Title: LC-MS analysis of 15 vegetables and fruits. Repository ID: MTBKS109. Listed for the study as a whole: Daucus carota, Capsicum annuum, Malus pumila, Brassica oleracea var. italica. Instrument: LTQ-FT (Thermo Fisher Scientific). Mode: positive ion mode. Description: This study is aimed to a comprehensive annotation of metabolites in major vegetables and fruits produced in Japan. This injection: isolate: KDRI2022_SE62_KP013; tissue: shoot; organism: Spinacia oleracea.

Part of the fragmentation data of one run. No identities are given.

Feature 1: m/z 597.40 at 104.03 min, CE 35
{"mz": [507.34, 581.46, 221.06, 441.41, 563.38, 489.39, 377.31, 209.08, 391.33, 415.25], "h": [100, 34, 12, 7, 7, 6, 4, 4, 4, 4]}

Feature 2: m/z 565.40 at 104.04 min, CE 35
{"mz": [473.41, 547.41, 221.18, 357.25, 509.35, 385.35, 407.33, 247.02, 209.13, 263.12], "h": [100, 82, 47, 34, 29, 26, 19, 18, 18, 14]}

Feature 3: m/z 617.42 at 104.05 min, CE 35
{"mz": [599.44, 335.44, 559.59, 391.44, 309.22, 286.99, 286.06, 581.61, 377.42, 336.29], "h": [100, 81, 58, 34, 34, 33, 28, 26, 22, 20]}

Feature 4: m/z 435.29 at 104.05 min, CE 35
{"mz": [417.34, 377.30, 299.09, 361.18, 435.29, 359.27, 393.30, 279.42, 158.92, 285.30], "h": [100, 52, 34, 28, 25, 24, 20, 18, 18, 16]}

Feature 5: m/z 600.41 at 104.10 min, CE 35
{"mz": [507.40, 581.40, 582.38, 508.47, 221.09, 563.35, 377.23, 352.27, 564.55, 391.40], "h": [100, 83, 59, 57, 26, 13, 11, 10, 9, 8]}

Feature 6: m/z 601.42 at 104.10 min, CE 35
{"mz": [583.36, 509.34, 508.27, 565.38, 221.08, 222.12, 366.24, 353.32, 391.27, 379.18], "h": [100, 74, 31, 14, 10, 9, 7, 7, 6, 6]}

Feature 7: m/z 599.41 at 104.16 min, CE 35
{"mz": [508.43, 507.29, 582.39, 581.39, 221.12, 520.38, 352.29, 563.39, 237.06, 377.30], "h": [100, 97, 88, 84, 43, 22, 20, 14, 14, 13]}

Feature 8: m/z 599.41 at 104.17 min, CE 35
{"mz": [583.46, 509.33, 221.09, 508.30, 222.13, 353.30, 392.23, 375.26, 387.51, 527.26], "h": [100, 48, 13, 12, 10, 9, 9, 8, 7, 7]}

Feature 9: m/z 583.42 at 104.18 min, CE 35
{"mz": [565.36, 221.09, 375.34, 547.42, 403.34, 491.47, 357.32, 509.38, 207.07, 301.24], "h": [100, 12, 12, 12, 10, 10, 6, 4, 4, 3]}

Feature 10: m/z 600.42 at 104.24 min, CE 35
{"mz": [507.32, 582.37, 581.41, 508.35, 221.03, 520.36, 391.32, 352.30, 564.33, 299.26], "h": [100, 89, 85, 79, 50, 36, 22, 21, 19, 16]}

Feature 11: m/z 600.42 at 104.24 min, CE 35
{"mz": [583.46, 509.20, 545.30, 393.47, 421.22, 543.37, 379.26, 565.24, 507.87, 282.11], "h": [100, 43, 14, 9, 9, 8, 8, 7, 7, 7]}

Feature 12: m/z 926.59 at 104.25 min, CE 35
{"mz": [585.63, 567.53, 908.82, 808.40, 682.47, 907.88, 701.54, 451.68, 749.62, 515.27], "h": [100, 38, 27, 21, 18, 16, 16, 15, 15, 15]}

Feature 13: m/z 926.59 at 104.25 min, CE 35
{"mz": [586.51, 908.78, 867.42, 498.48, 567.36, 404.47, 881.19, 669.27, 336.36, 585.57], "h": [100, 26, 25, 17, 14, 14, 13, 13, 13, 13]}

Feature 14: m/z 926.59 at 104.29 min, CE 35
{"mz": [585.47, 615.51, 633.48, 889.92, 758.19, 736.40, 720.83, 879.80, 670.49, 567.63], "h": [100, 57, 47, 45, 41, 40, 38, 38, 32, 30]}

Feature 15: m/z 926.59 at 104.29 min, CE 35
{"mz": [586.48, 899.82, 349.26, 422.64, 565.60, 909.89, 475.48, 515.74, 894.84, 893.08], "h": [100, 41, 33, 31, 26, 24, 21, 20, 20, 20]}

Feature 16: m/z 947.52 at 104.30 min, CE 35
{"mz": [669.32, 697.28, 929.22, 819.84], "h": [100, 42, 9, 3]}

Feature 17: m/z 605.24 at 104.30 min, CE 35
{"mz": [545.28, 546.31, 529.28, 587.14, 573.19], "h": [100, 19, 7, 5, 4]}

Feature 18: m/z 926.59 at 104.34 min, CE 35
{"mz": [908.96, 353.28, 735.66, 685.24, 880.16, 585.51, 867.81, 401.12, 567.47, 624.49], "h": [100, 82, 63, 62, 58, 56, 49, 47, 44, 43]}

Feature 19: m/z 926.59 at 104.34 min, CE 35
{"mz": [543.69, 577.41, 755.77, 663.29, 549.71, 651.38, 405.55, 877.48, 891.44, 416.29], "h": [100, 95, 94, 88, 82, 80, 73, 72, 71, 70]}

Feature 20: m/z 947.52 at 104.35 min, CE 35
{"mz": [669.35, 697.32, 897.87, 933.91, 947.89, 872.44, 670.26, 637.61], "h": [100, 45, 8, 4, 4, 3, 3, 3]}

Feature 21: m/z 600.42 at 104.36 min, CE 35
{"mz": [584.30, 587.35, 566.45, 222.21, 504.06, 544.47, 464.34, 286.23, 510.52, 470.40], "h": [100, 23, 19, 17, 17, 16, 14, 14, 13, 12]}

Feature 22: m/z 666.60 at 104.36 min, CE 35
{"mz": [617.59, 635.38, 648.39, 616.96, 599.24, 634.23, 649.27, 623.35, 345.12, 632.53], "h": [100, 68, 57, 53, 49, 38, 31, 28, 21, 17]}

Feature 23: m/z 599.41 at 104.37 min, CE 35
{"mz": [507.35, 581.47, 221.11, 563.44, 391.24, 377.27, 441.38, 281.10, 489.37, 209.13], "h": [100, 56, 21, 10, 8, 8, 8, 7, 6, 5]}

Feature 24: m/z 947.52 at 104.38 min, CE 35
{"mz": [669.33, 697.34, 785.48, 879.70, 929.56, 869.67, 897.46, 898.59, 888.63], "h": [100, 48, 5, 5, 4, 4, 4, 4, 3]}

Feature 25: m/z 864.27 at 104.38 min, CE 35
{"mz": [355.06, 371.00, 281.09, 444.97, 325.07, 429.07, 340.92, 266.92, 414.94, 814.40], "h": [100, 41, 38, 33, 21, 21, 21, 20, 13, 12]}

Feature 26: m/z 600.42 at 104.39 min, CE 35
{"mz": [584.34, 566.51, 335.36, 510.50, 291.37, 298.22, 250.27, 587.56, 365.22, 523.41], "h": [100, 15, 15, 14, 14, 13, 12, 11, 9, 9]}

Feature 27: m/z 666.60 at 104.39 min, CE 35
{"mz": [617.44, 599.36, 635.34, 648.31, 623.33, 610.26, 562.20, 633.38, 585.24, 606.24], "h": [100, 58, 55, 50, 33, 17, 17, 16, 14, 11]}

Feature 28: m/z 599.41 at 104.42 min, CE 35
{"mz": [507.43, 581.37, 221.12, 377.25, 563.46, 441.25, 281.14, 493.23, 299.18, 364.37], "h": [100, 47, 18, 8, 8, 7, 6, 6, 6, 6]}

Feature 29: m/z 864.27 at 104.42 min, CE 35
{"mz": [355.06, 341.04, 370.98, 267.04, 444.92, 280.98, 429.16, 503.02, 814.52, 325.04], "h": [100, 37, 34, 28, 27, 26, 26, 16, 8, 8]}

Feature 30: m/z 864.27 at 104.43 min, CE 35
{"mz": [355.08, 356.04, 281.01, 370.93, 340.99, 444.88, 266.99, 445.92, 429.10, 503.09], "h": [100, 71, 59, 37, 36, 34, 32, 31, 25, 23]}

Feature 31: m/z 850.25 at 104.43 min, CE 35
{"mz": [831.42, 832.93, 775.74, 561.62, 287.06, 636.32, 763.55, 484.82, 790.63, 782.60], "h": [100, 54, 53, 48, 41, 40, 40, 39, 39, 38]}

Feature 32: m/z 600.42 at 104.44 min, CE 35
{"mz": [584.39, 510.29, 587.47, 566.32, 544.68, 376.13, 367.21, 222.07, 404.19, 437.67], "h": [100, 35, 32, 31, 24, 24, 21, 18, 16, 15]}

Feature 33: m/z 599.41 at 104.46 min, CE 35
{"mz": [507.30, 581.44, 221.04, 441.31, 563.27, 281.16, 377.25, 489.39, 493.41, 415.32], "h": [100, 46, 16, 8, 7, 6, 6, 6, 6, 6]}

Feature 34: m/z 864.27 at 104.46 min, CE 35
{"mz": [355.10, 281.05, 341.03, 370.97, 429.01, 266.95, 444.97, 250.93, 502.94, 296.98], "h": [100, 43, 36, 35, 34, 29, 25, 10, 9, 8]}

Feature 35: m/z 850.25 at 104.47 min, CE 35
{"mz": [831.01, 782.45, 789.42, 659.69, 832.76, 266.90, 633.74, 800.44, 541.55, 790.21], "h": [100, 80, 66, 40, 39, 39, 38, 36, 34, 33]}

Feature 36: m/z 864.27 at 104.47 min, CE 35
{"mz": [355.01, 356.05, 281.01, 370.91, 444.90, 341.07, 428.97, 266.97, 446.02, 371.95], "h": [100, 40, 39, 32, 30, 30, 27, 26, 15, 14]}

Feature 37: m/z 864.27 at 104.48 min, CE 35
{"mz": [355.12, 356.08, 281.00, 357.09, 370.94, 430.03, 341.03, 266.95, 428.92, 282.03], "h": [100, 66, 56, 44, 43, 34, 33, 31, 27, 26]}

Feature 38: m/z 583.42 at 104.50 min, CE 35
{"mz": [565.27, 491.43, 221.06, 375.35, 547.43, 403.34, 509.47, 301.19, 247.20, 357.38], "h": [100, 34, 20, 15, 13, 9, 8, 6, 6, 6]}

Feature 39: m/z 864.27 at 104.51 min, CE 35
{"mz": [355.01, 280.98, 370.90, 444.93, 428.96, 356.06, 341.06, 266.92, 502.80, 250.99], "h": [100, 55, 46, 33, 29, 28, 26, 23, 21, 14]}

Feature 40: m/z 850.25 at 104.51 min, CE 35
{"mz": [831.58, 281.19, 537.34, 800.61, 444.89, 545.57, 649.59, 357.15, 650.61, 818.90], "h": [100, 52, 51, 47, 43, 42, 41, 36, 34, 33]}

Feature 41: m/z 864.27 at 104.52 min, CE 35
{"mz": [355.02, 356.00, 281.00, 357.06, 340.99, 428.97, 370.90, 282.07, 445.95, 266.98], "h": [100, 57, 52, 47, 30, 28, 24, 23, 22, 21]}

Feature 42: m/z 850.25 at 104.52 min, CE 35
{"mz": [783.65, 683.67, 773.43, 719.64, 819.27, 623.40, 833.26, 355.09, 691.64, 801.16], "h": [100, 79, 58, 50, 43, 41, 32, 32, 29, 28]}

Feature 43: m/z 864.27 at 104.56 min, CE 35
{"mz": [355.04, 356.00, 370.98, 281.12, 357.00, 266.95, 341.05, 444.90, 282.04, 430.09], "h": [100, 76, 51, 51, 38, 34, 30, 30, 26, 26]}

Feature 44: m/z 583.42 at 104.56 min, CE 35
{"mz": [565.50, 491.32, 221.06, 375.25, 547.38, 564.63, 301.25, 275.23, 403.32, 283.19], "h": [100, 50, 28, 19, 17, 12, 10, 10, 9, 9]}

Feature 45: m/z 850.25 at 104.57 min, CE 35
{"mz": [801.49, 832.61, 785.47, 833.62, 371.11, 403.23, 388.56, 814.90, 773.53, 793.16], "h": [100, 59, 33, 30, 28, 28, 24, 24, 23, 23]}

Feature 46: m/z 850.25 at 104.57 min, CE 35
{"mz": [777.73, 834.61, 742.92, 661.48, 793.96, 646.91, 488.27, 784.68, 395.38, 833.52], "h": [100, 85, 83, 77, 76, 73, 70, 70, 64, 57]}

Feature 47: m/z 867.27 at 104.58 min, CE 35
{"mz": [354.99, 356.04, 357.10, 280.96, 817.59, 282.08, 283.08, 267.09, 370.94, 447.00], "h": [100, 69, 65, 50, 48, 40, 34, 30, 30, 27]}

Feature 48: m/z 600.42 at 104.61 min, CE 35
{"mz": [508.42, 507.33, 582.38, 581.40, 520.35, 221.08, 352.23, 325.09, 237.12, 365.31], "h": [100, 78, 76, 54, 49, 30, 21, 16, 14, 11]}

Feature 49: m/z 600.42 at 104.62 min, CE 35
{"mz": [583.48, 509.49, 508.36, 565.43, 353.35, 352.22, 586.41, 521.35, 221.00, 545.53], "h": [100, 31, 15, 14, 10, 8, 7, 6, 6, 6]}

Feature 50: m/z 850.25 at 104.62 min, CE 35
{"mz": [765.36, 783.84, 674.40, 761.36, 723.48, 493.29, 805.57, 701.43, 783.07, 651.30], "h": [100, 97, 86, 80, 65, 64, 59, 56, 55, 52]}

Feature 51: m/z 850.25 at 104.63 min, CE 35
{"mz": [833.56, 834.58, 377.27, 802.35, 718.57, 805.51, 488.32, 803.63, 568.35, 528.64], "h": [100, 92, 79, 71, 68, 67, 67, 67, 66, 66]}

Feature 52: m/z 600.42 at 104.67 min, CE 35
{"mz": [507.32, 581.37, 508.43, 582.39, 221.04, 520.27, 352.38, 563.43, 365.28, 377.28], "h": [100, 70, 48, 41, 23, 15, 15, 11, 8, 8]}

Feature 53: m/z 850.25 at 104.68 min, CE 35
{"mz": [834.60, 802.52, 777.41, 675.04, 755.77, 283.52, 766.66, 508.15, 579.05, 443.41], "h": [100, 76, 52, 46, 43, 43, 43, 41, 38, 37]}

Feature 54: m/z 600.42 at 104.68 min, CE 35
{"mz": [583.39, 509.31, 565.38, 353.25, 508.28, 378.24, 543.46, 234.30, 569.28, 527.38], "h": [100, 43, 23, 22, 21, 19, 16, 16, 15, 15]}

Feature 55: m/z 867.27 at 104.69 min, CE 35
{"mz": [354.99, 357.00, 356.01, 281.01, 371.00, 446.92, 267.08, 816.48, 430.93, 429.09], "h": [100, 95, 71, 45, 45, 43, 39, 33, 32, 30]}

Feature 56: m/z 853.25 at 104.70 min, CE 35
{"mz": [785.42, 835.57, 767.38, 792.09, 778.46, 794.54, 681.99, 269.46, 721.55, 757.58], "h": [100, 75, 55, 53, 44, 40, 39, 38, 35, 34]}

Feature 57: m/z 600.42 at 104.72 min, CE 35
{"mz": [507.33, 508.35, 582.36, 581.37, 520.32, 352.24, 221.05, 236.94, 564.38, 391.14], "h": [100, 74, 61, 49, 44, 33, 27, 14, 12, 10]}

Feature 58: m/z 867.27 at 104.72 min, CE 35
{"mz": [357.01, 355.00, 355.98, 281.02, 267.02, 283.00, 816.74, 817.60, 431.03, 282.10], "h": [100, 87, 70, 50, 47, 42, 39, 39, 38, 38]}

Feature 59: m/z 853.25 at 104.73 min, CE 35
{"mz": [834.76, 835.70, 417.15, 852.86, 755.49, 785.63, 722.45, 803.32, 765.84, 767.87], "h": [100, 36, 25, 24, 23, 22, 22, 20, 19, 19]}

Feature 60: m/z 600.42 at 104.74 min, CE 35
{"mz": [583.31, 509.42, 353.25, 586.44, 543.34, 508.35, 521.36, 569.37, 221.95, 391.47], "h": [100, 55, 19, 14, 12, 11, 11, 9, 9, 9]}
